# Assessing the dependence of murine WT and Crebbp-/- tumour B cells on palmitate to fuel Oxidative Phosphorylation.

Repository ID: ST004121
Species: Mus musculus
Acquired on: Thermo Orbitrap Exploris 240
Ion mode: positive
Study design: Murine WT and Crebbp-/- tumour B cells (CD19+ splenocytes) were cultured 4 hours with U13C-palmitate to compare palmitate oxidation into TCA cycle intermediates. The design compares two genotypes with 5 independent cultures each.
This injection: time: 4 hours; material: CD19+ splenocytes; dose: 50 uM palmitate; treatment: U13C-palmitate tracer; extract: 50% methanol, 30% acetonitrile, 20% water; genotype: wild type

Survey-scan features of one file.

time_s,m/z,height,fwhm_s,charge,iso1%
861,292.643,5.4e4,70,-,-
861,242.158,4.5e4,395,-,-
862,828.424,1.2e5,12,-,-
863,197.017,7.2e4,94,-,-
863,421.174,6.9e4,111,-,-
864,351.938,8.4e4,66,-,-
865,250.051,8.1e5,135,-,-
865,450.011,5.5e4,30,-,-
865,212.054,5.2e4,9,-,-
865,706.227,5.2e4,14,-,-
866,212.090,3.8e5,8,-,-
866,198.124,1.3e5,254,1,21
866,335.158,5.0e4,102,-,-
867,215.094,1.7e5,33,-,-
867,198.001,7.4e4,95,-,-
867,621.194,1.0e5,18,-,-
867,119.040,5.8e4,91,-,-
869,461.139,1.3e5,109,-,-
869,406.203,9.3e4,166,-,-
869,72.081,7.3e4,103,-,-
870,374.904,6.8e4,59,-,-
870,828.758,6.8e4,11,-,-
871,118.086,6.7e5,14,-,-
871,407.187,6.2e4,34,-,-
872,290.123,2.9e5,219,-,-
872,710.365,7.8e4,18,-,-
872,827.755,6.2e4,8,-,-
874,118.086,6.4e5,8,-,-
874,235.080,4.0e5,149,-,-
874,656.253,1.9e5,98,1,31
875,212.089,3.9e5,34,-,-
876,122.006,1.0e5,191,-,-
876,340.029,4.5e4,44,-,-
877,212.099,8.8e5,5,-,-
878,601.288,9.8e4,81,1,30
879,621.445,9.0e4,10,-,-
879,212.106,9.0e4,30,-,-
879,96.957,6.2e4,138,-,-
880,123.040,2.5e5,20,-,-
880,397.686,1.7e5,106,-,-
